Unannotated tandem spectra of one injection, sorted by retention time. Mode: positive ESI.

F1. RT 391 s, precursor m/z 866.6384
M [5 to 20%]: 184.0731 / 866.6354. VS [over 50%]: 808.5836.

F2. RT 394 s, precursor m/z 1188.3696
M [5 to 20%]: 184.0727 / 758.5681 / 786.5948 / 806.5679 / 807.5714 / 809.5851 / 1188.3584. S [20 to 50%]: 785.5862. VS [over 50%]: 784.5836 / 808.5819.

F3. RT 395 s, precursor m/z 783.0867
W [up to 5%]: 86.0976 / 124.9996 / 185.0762 / 759.5696 / 780.0605. M [5 to 20%]: 758.5654 / 780.5486 / 781.5492. VS [over 50%]: 184.0733.

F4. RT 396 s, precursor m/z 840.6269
M [5 to 20%]: 184.0734 / 655.5629. S [20 to 50%]: 840.6158. VS [over 50%]: 782.5670.

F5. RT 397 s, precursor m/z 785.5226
W [up to 5%]: 86.0979 / 184.8498 / 496.3403 / 497.3431 / 602.5219. M [5 to 20%]: 125.0002 / 184.9631. S [20 to 50%]: 185.0759 / 783.0688. VS [over 50%]: 184.0733.

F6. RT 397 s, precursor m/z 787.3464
W [up to 5%]: 124.9998 / 187.0810 / 773.5851 / 785.0720. M [5 to 20%]: 785.5887. S [20 to 50%]: 185.0764 / 186.0777 / 772.5843 / 784.5847. VS [over 50%]: 184.0736.

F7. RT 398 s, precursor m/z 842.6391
M [5 to 20%]: 184.0734 / 842.6365. VS [over 50%]: 784.5834.

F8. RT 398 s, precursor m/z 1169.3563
M [5 to 20%]: 184.0731 / 760.5705 / 772.5854 / 806.5634. S [20 to 50%]: 758.5668 / 759.5778 / 785.5902 / 786.5954. VS [over 50%]: 784.5825 / 1169.3588.

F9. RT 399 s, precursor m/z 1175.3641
M [5 to 20%]: 184.0736 / 759.5709 / 782.5662 / 806.5655 / 807.5697 / 1175.3540. S [20 to 50%]: 758.5677 / 785.5876 / 808.5840. VS [over 50%]: 784.5871.

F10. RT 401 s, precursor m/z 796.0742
W [up to 5%]: 624.5018 / 748.4964 / 794.0295. M [5 to 20%]: 623.4987 / 747.4936 / 766.5741 / 796.0743. S [20 to 50%]: 784.5831 / 785.5887. VS [over 50%]: 184.0734.

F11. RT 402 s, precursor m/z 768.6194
W [up to 5%]: 579.5321 / 625.5198 / 766.1156. M [5 to 20%]: 186.0777 / 626.5226 / 734.5688 / 735.5706. S [20 to 50%]: 185.0763 / 627.5273. VS [over 50%]: 184.0737.

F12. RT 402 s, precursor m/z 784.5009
W [up to 5%]: 86.0980 / 184.8506 / 185.1682 / 601.5175. M [5 to 20%]: 125.0001 / 184.9636 / 185.0700 / 496.3388. S [20 to 50%]: 782.0685. VS [over 50%]: 184.0733.

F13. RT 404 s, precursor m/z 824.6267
M [5 to 20%]: 184.0732. VS [over 50%]: 766.5743.

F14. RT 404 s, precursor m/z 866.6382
M [5 to 20%]: 184.0733 / 866.6373. VS [over 50%]: 808.5854.

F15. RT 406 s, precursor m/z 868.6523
M [5 to 20%]: 184.0733 / 868.6508. VS [over 50%]: 810.5994.

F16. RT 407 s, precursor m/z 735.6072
W [up to 5%]: 86.0979 / 125.0002 / 497.3420. M [5 to 20%]: 733.2098. S [20 to 50%]: 185.0767. VS [over 50%]: 184.0736.

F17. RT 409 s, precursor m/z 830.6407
W [up to 5%]: 760.5823 / 771.5890 / 810.5826 / 810.6172. M [5 to 20%]: 184.0737 / 647.4934 / 771.4907. VS [over 50%]: 772.5819.

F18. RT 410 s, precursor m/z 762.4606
W [up to 5%]: 86.0975 / 497.3425 / 498.3452. M [5 to 20%]: 125.0000 / 760.1418. S [20 to 50%]: 186.0779. VS [over 50%]: 184.0732 / 185.0763.

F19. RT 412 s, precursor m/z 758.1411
W [up to 5%]: 125.0009 / 185.0773. VS [over 50%]: 184.0737.

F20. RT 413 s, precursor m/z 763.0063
W [up to 5%]: 86.0974 / 125.0002 / 760.1426. M [5 to 20%]: 186.0778. S [20 to 50%]: 185.0765. VS [over 50%]: 184.0735.

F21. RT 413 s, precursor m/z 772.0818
M [5 to 20%]: 185.0769 / 599.5003 / 600.5041 / 723.4938 / 724.5005 / 762.5906 / 772.0727. VS [over 50%]: 184.0733 / 760.5835 / 761.5881.

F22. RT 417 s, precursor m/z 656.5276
M [5 to 20%]: 309.0446 / 341.3043 / 359.2605 / 591.3678 / 621.4789 / 621.5176. S [20 to 50%]: 335.2570 / 639.4949. VS [over 50%]: 337.2730 / 656.5193.

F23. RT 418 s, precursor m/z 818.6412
W [up to 5%]: 633.5798 / 677.5480. S [20 to 50%]: 184.0732 / 810.5997. VS [over 50%]: 760.5844.

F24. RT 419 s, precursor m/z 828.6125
W [up to 5%]: 810.5953 / 811.6025 / 812.6067. M [5 to 20%]: 184.0725 / 770.6011. VS [over 50%]: 828.6088.

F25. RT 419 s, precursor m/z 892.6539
W [up to 5%]: 810.5651. M [5 to 20%]: 184.0736 / 892.6464. VS [over 50%]: 834.6002.

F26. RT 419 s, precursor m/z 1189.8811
M [5 to 20%]: 761.5843. S [20 to 50%]: 782.5650 / 787.6035 / 808.5789 / 811.6020 / 832.5865 / 1189.8820. VS [over 50%]: 760.5791 / 786.5966 / 810.5943.

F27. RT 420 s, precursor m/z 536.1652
M [5 to 20%]: 147.0670 / 221.0815 / 299.0645 / 326.9677 / 341.0199. S [20 to 50%]: 415.0415 / 503.1084 / 519.1431. VS [over 50%]: 281.0503 / 536.1677.

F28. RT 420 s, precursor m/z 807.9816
W [up to 5%]: 124.9995 / 603.5372 / 625.5171 / 749.5079. M [5 to 20%]: 185.0763. S [20 to 50%]: 184.0732 / 788.6052. VS [over 50%]: 786.6016 / 787.6039.

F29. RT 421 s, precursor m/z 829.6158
W [up to 5%]: 185.0755 / 506.3625 / 526.3264 / 573.4308 / 687.4396 / 770.5984. M [5 to 20%]: 811.6647. S [20 to 50%]: 771.6078. VS [over 50%]: 184.0732 / 829.6054.

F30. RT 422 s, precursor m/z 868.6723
M [5 to 20%]: 184.0732. VS [over 50%]: 810.6007.

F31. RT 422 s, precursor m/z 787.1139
W [up to 5%]: 86.0978 / 166.0625 / 184.9624 / 524.3702 / 603.5319 / 785.0759. M [5 to 20%]: 125.0002 / 185.0758 / 784.0786. VS [over 50%]: 184.0732.

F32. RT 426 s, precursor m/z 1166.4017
W [up to 5%]: 758.5625 / 759.5678 / 761.5864 / 788.6036 / 810.6061 / 811.5988. M [5 to 20%]: 184.0736 / 787.6006. S [20 to 50%]: 760.5846. VS [over 50%]: 786.6010.

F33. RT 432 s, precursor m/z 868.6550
M [5 to 20%]: 184.0739 / 868.6526. VS [over 50%]: 810.6014.

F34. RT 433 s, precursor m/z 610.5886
W [up to 5%]: 311.2579 / 534.5217. M [5 to 20%]: 312.2620 / 313.2641 / 338.2760 / 339.2789 / 593.5042. S [20 to 50%]: 59.0623 / 575.4929. VS [over 50%]: 610.5869.

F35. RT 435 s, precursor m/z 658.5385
M [5 to 20%]: 269.2257 / 287.2361 / 339.2886 / 341.3033 / 361.2742. S [20 to 50%]: 623.5408 / 641.5123. VS [over 50%]: 337.2744 / 605.5486 / 658.5373.

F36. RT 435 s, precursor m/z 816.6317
W [up to 5%]: 185.0757 / 186.0782 / 187.0812 / 757.5103 / 786.5979 / 812.6145 / 814.0045. M [5 to 20%]: 184.0726 / 758.5646. VS [over 50%]: 816.6274.

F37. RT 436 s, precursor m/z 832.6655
W [up to 5%]: 627.5325 / 787.6016 / 810.5944 / 811.6025 / 813.6168. M [5 to 20%]: 184.0739 / 649.5160 / 773.5079 / 812.6120. VS [over 50%]: 774.5979.

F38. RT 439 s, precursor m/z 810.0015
W [up to 5%]: 604.5422 / 786.5995 / 789.6071. M [5 to 20%]: 626.5216 / 750.5139 / 785.6517 / 787.6034 / 788.6073 / 807.6420. VS [over 50%]: 184.0737.

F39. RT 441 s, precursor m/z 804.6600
W [up to 5%]: 663.5714. M [5 to 20%]: 184.0729 / 804.6496. VS [over 50%]: 746.6061.

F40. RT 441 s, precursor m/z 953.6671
W [up to 5%]: 758.5708 / 759.5684. M [5 to 20%]: 184.0726. S [20 to 50%]: 953.6647. VS [over 50%]: 759.6367.

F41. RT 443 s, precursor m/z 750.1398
M [5 to 20%]: 186.0796 / 390.2761 / 720.5820. S [20 to 50%]: 185.0771 / 279.1127 / 579.5303 / 609.5189 / 707.5020 / 720.5491. VS [over 50%]: 184.0732.

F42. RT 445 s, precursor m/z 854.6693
M [5 to 20%]: 184.0736 / 854.6712. VS [over 50%]: 796.6204.

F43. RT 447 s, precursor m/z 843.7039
W [up to 5%]: 785.5792. M [5 to 20%]: 184.0731 / 843.7038. VS [over 50%]: 785.6516.

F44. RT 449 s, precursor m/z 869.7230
W [up to 5%]: 810.5927 / 811.5813. M [5 to 20%]: 184.0730 / 869.7171. VS [over 50%]: 811.6647.

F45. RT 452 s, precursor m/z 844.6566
W [up to 5%]: 785.5460 / 785.6504. M [5 to 20%]: 184.0732. VS [over 50%]: 786.6018.

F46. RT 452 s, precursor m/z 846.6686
M [5 to 20%]: 184.0736 / 846.6652. VS [over 50%]: 788.6139.

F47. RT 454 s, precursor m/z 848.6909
W [up to 5%]: 185.0768. M [5 to 20%]: 184.0734 / 789.6180. VS [over 50%]: 790.6219.

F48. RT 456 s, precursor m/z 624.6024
W [up to 5%]: 195.0333 / 237.0841 / 283.2691 / 337.2733 / 548.5330 / 607.6112. M [5 to 20%]: 59.0630 / 566.5457. S [20 to 50%]: 589.5115. VS [over 50%]: 624.5985.

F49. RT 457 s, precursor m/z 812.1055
W [up to 5%]: 86.0976 / 125.0000 / 185.0766 / 606.5531 / 628.5347 / 752.5287 / 789.6135 / 793.6592 / 810.5905. VS [over 50%]: 184.0737.

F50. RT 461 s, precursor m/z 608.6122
W [up to 5%]: 384.1392 / 440.2107 / 495.2675 / 573.5107. M [5 to 20%]: 59.0625 / 337.2746 / 496.2689 / 552.3306 / 573.4850. VS [over 50%]: 608.6124.

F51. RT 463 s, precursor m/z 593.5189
W [up to 5%]: 195.0347 / 263.2428 / 313.2905 / 333.1729 / 337.2903. M [5 to 20%]: 337.2695 / 339.2919. S [20 to 50%]: 313.2718 / 575.5577. VS [over 50%]: 575.5054.

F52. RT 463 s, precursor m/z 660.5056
W [up to 5%]: 313.2729. M [5 to 20%]: 203.1790 / 269.2242 / 287.2385 / 337.2746 / 361.2739. S [20 to 50%]: 483.3881. VS [over 50%]: 339.2899 / 625.5165 / 643.5301.

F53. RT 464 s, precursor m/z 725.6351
W [up to 5%]: 327.2231. M [5 to 20%]: 59.0618 / 542.5067 / 641.4974 / 642.5273 / 643.5087 / 643.5303 / 663.4969 / 665.4583. VS [over 50%]: 725.6365.

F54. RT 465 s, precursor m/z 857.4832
W [up to 5%]: 116.9675 / 797.6382 / 798.6219. M [5 to 20%]: 184.0736. S [20 to 50%]: 195.0357. VS [over 50%]: 799.6628 / 857.4822.

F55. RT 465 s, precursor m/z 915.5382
W [up to 5%]: 814.6219 / 857.6344. M [5 to 20%]: 59.0619 / 184.0739 / 195.0355 / 814.6392 / 833.6478 / 857.4656. S [20 to 50%]: 253.0881. VS [over 50%]: 721.5090.

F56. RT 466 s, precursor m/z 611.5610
W [up to 5%]: 311.2589 / 312.2615 / 339.2904 / 340.2923 / 594.5207. M [5 to 20%]: 313.2744 / 314.2781 / 337.2747 / 338.2784. VS [over 50%]: 576.5069.

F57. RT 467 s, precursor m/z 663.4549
W [up to 5%]: 327.0751 / 339.2859 / 340.2888 / 383.1400 / 661.3356. M [5 to 20%]: 439.2018. S [20 to 50%]: 495.2637 / 551.3256 / 607.3876. VS [over 50%]: 663.4503.

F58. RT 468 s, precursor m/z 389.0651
W [up to 5%]: 134.9784 / 152.9897 / 329.0107. M [5 to 20%]: 371.0555 / 389.0672. S [20 to 50%]: 116.9683. VS [over 50%]: 195.0367.

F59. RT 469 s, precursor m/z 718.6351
W [up to 5%]: 83.0863 / 185.0762 / 320.2013 / 577.5211 / 657.4793 / 683.5699. M [5 to 20%]: 184.0713 / 658.4779. S [20 to 50%]: 100.1127. VS [over 50%]: 718.6326.

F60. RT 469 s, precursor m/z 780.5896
W [up to 5%]: 184.0723 / 512.3165 / 575.5016 / 597.4864 / 778.0453. M [5 to 20%]: 392.2918 / 639.5692 / 721.4784. S [20 to 50%]: 389.3042. VS [over 50%]: 780.5798.

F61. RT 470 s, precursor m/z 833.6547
W [up to 5%]: 184.0754 / 638.5840 / 650.5191 / 653.6152 / 671.6319 / 775.6031. M [5 to 20%]: 650.5883 / 774.5838 / 775.6603. VS [over 50%]: 833.6531.

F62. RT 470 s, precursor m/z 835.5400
W [up to 5%]: 777.6155 / 832.9803. M [5 to 20%]: 641.5098. S [20 to 50%]: 652.6011. VS [over 50%]: 776.5933.

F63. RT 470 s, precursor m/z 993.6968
W [up to 5%]: 652.5934 / 776.5854 / 776.6066 / 784.5423 / 798.6231. M [5 to 20%]: 184.0738 / 933.6361. S [20 to 50%]: 993.6885. VS [over 50%]: 799.6619.

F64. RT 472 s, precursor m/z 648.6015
W [up to 5%]: 269.2299 / 613.8700 / 646.5354. M [5 to 20%]: 59.0631 / 239.1490 / 287.2444 / 327.2919 / 339.2840. S [20 to 50%]: 613.5123. VS [over 50%]: 648.6074.

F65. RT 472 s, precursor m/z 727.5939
W [up to 5%]: 543.4838 / 691.6031. M [5 to 20%]: 59.0623 / 184.0767 / 589.4241 / 686.4074. VS [over 50%]: 727.5916.

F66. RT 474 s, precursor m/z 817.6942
W [up to 5%]: 186.0784 / 187.0812 / 655.6467 / 758.5671 / 799.6716 / 813.6832. M [5 to 20%]: 184.0734 / 185.0763. VS [over 50%]: 759.5701 / 817.6896.

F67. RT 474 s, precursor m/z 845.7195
W [up to 5%]: 769.6603 / 787.5832. M [5 to 20%]: 184.0737 / 845.7194. VS [over 50%]: 787.6674.

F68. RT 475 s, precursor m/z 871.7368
W [up to 5%]: 795.6725. M [5 to 20%]: 184.0736 / 871.7360. VS [over 50%]: 813.6827.

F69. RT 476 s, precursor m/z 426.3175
W [up to 5%]: 136.9346 / 180.9568 / 184.0715 / 222.0176 / 240.0292 / 240.0439. M [5 to 20%]: 162.9470 / 264.2718 / 417.3148. VS [over 50%]: 426.3211.

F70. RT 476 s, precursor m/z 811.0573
M [5 to 20%]: 184.0731 / 612.6085 / 626.5839 / 648.6281 / 750.5776. S [20 to 50%]: 264.2686 / 627.5864 / 630.6169. VS [over 50%]: 751.5774 / 792.6710.

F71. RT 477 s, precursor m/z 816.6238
W [up to 5%]: 636.6277 / 798.6836 / 809.6524 / 814.0702. M [5 to 20%]: 186.0779 / 654.6406. S [20 to 50%]: 185.0766. VS [over 50%]: 184.0734 / 758.5686.

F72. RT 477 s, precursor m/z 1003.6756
W [up to 5%]: 626.5941. M [5 to 20%]: 750.5809 / 1003.6818. VS [over 50%]: 809.6462.

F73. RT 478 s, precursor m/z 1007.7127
M [5 to 20%]: 184.0737. S [20 to 50%]: 1007.7098. VS [over 50%]: 813.6834.

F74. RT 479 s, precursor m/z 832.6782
W [up to 5%]: 472.3527 / 649.5135 / 691.6113 / 797.6830 / 803.1296. M [5 to 20%]: 184.0731 / 773.5137. VS [over 50%]: 774.6340.

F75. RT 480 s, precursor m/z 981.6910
W [up to 5%]: 786.5985 / 787.6006. M [5 to 20%]: 184.0731. S [20 to 50%]: 981.6962. VS [over 50%]: 787.6678.

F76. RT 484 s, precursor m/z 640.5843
W [up to 5%]: 266.2579 / 603.5395 / 604.5317 / 638.5494. M [5 to 20%]: 623.5487. S [20 to 50%]: 339.2903 / 340.2944 / 341.2972. VS [over 50%]: 605.5413 / 640.5830.

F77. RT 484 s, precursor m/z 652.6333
W [up to 5%]: 337.2708 / 353.2585 / 355.2852 / 547.4841 / 576.5677 / 617.5636 / 634.6165. M [5 to 20%]: 59.0631 / 617.5466. VS [over 50%]: 652.6334.

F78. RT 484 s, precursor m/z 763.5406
W [up to 5%]: 86.1002 / 705.4811. M [5 to 20%]: 116.9669 / 185.0739 / 617.5084. VS [over 50%]: 184.0745 / 195.0362.

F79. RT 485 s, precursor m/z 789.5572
W [up to 5%]: 116.9685 / 124.9998 / 186.0795 / 771.6774 / 787.1356. M [5 to 20%]: 185.0776 / 789.5573. S [20 to 50%]: 195.0372. VS [over 50%]: 184.0746.

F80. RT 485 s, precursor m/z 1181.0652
W [up to 5%]: 569.5081 / 575.6822. M [5 to 20%]: 313.2731 / 339.2912 / 586.5376 / 595.5325. S [20 to 50%]: 1181.0653. VS [over 50%]: 551.5026 / 577.5185 / 612.5539.

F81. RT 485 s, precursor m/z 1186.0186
W [up to 5%]: 615.5503. S [20 to 50%]: 591.4959 / 1186.0153. VS [over 50%]: 617.5128.

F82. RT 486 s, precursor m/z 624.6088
M [5 to 20%]: 59.0636 / 353.3112 / 606.5390 / 606.5756 / 606.6233 / 607.5467. S [20 to 50%]: 339.2926. VS [over 50%]: 325.2716 / 589.5222 / 624.6025.

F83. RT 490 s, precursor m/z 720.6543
W [up to 5%]: 321.2123 / 322.2156 / 339.2188 / 602.5868 / 603.5840. M [5 to 20%]: 184.0731 / 660.4982. S [20 to 50%]: 100.1134 / 579.5334. VS [over 50%]: 720.6456.

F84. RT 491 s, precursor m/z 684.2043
W [up to 5%]: 207.0327 / 267.0008 / 281.0511 / 359.0313 / 400.9836. M [5 to 20%]: 221.0835 / 341.0172 / 355.0705. S [20 to 50%]: 429.0884. VS [over 50%]: 684.2020.

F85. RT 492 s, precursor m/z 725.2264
M [5 to 20%]: 59.0622 / 445.0281 / 449.0031 / 542.4985 / 603.0350 / 665.0062. S [20 to 50%]: 195.0373 / 621.0500. VS [over 50%]: 643.5222 / 725.2252.

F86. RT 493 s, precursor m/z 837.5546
M [5 to 20%]: 184.0724 / 653.6014 / 777.5936 / 823.6619 / 824.6677. S [20 to 50%]: 217.0177 / 654.6113 / 837.5590. VS [over 50%]: 643.5267 / 778.6034.

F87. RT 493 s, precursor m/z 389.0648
W [up to 5%]: 134.9802 / 152.9904 / 329.0082. M [5 to 20%]: 371.0582. S [20 to 50%]: 116.9689. VS [over 50%]: 195.0372.

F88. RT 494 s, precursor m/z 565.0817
W [up to 5%]: 116.9695 / 159.0145 / 165.0545 / 268.9491 / 353.0470. M [5 to 20%]: 310.9997 / 329.0102 / 565.0800. S [20 to 50%]: 195.0370. VS [over 50%]: 371.0562.

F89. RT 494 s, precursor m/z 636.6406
M [5 to 20%]: 59.0626 / 337.2766 / 339.2806 / 339.2958 / 554.4600 / 576.4378 / 618.6069 / 619.5266. S [20 to 50%]: 601.5118. VS [over 50%]: 636.6378.

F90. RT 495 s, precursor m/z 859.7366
W [up to 5%]: 640.5999 / 764.5986 / 823.6697. M [5 to 20%]: 184.0750 / 859.7350. VS [over 50%]: 801.6860.

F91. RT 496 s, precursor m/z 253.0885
W [up to 5%]: 88.9376 / 114.9516 / 152.9886. M [5 to 20%]: 134.9793 / 253.0925. S [20 to 50%]: 59.0635. VS [over 50%]: 116.9688 / 195.0375.

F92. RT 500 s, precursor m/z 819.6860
M [5 to 20%]: 185.0765 / 760.5778 / 802.6840 / 803.6939 / 813.6750 / 815.6885. S [20 to 50%]: 801.6862 / 814.6848. VS [over 50%]: 184.0729 / 761.5842.

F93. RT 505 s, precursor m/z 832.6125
M [5 to 20%]: 670.6689. S [20 to 50%]: 385.2820 / 773.5410 / 774.6071 / 815.7077 / 827.6822. VS [over 50%]: 184.0740 / 649.5118 / 773.5052 / 774.6354.

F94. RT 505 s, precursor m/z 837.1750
W [up to 5%]: 184.0728 / 776.5929 / 777.5709 / 834.9983. M [5 to 20%]: 653.6068 / 777.6027 / 835.6693 / 837.1758. S [20 to 50%]: 654.6178. VS [over 50%]: 778.6088.

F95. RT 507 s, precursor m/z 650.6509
M [5 to 20%]: 239.2370 / 264.2683 / 265.2693 / 284.2946 / 614.6028 / 633.3892. S [20 to 50%]: 313.2742 / 341.3082. VS [over 50%]: 579.5314 / 632.6310.

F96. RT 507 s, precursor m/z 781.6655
M [5 to 20%]: 59.0620 / 184.0741 / 681.5789 / 721.4803 / 721.5109 / 722.5409. S [20 to 50%]: 598.4854 / 722.4926. VS [over 50%]: 619.5245 / 781.6703.

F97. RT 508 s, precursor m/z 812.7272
W [up to 5%]: 252.2680 / 282.2783 / 602.6215 / 616.6376. M [5 to 20%]: 184.0733 / 614.6219 / 650.6418. S [20 to 50%]: 264.2685 / 632.6312. VS [over 50%]: 794.6849.

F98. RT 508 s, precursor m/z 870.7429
W [up to 5%]: 264.2786 / 579.5545. M [5 to 20%]: 632.6418 / 794.6891 / 810.6478 / 811.5996 / 812.6902. S [20 to 50%]: 184.0731. VS [over 50%]: 812.6153 / 870.7402.

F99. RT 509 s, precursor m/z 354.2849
W [up to 5%]: 87.0469 / 89.0617 / 101.0956 / 195.0341 / 233.9892. M [5 to 20%]: 59.0507 / 163.1320. S [20 to 50%]: 103.0769 / 175.1345. VS [over 50%]: 354.2899.

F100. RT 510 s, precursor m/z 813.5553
W [up to 5%]: 264.2696 / 265.2715 / 615.6276. M [5 to 20%]: 633.6354. S [20 to 50%]: 217.0176 / 795.6918 / 813.5486. VS [over 50%]: 184.0733 / 619.5267.

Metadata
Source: Homo sapiens
Method: positive mode QTOF
Material: fasted plasma
Clinical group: bipolar disorder (type I)
Study: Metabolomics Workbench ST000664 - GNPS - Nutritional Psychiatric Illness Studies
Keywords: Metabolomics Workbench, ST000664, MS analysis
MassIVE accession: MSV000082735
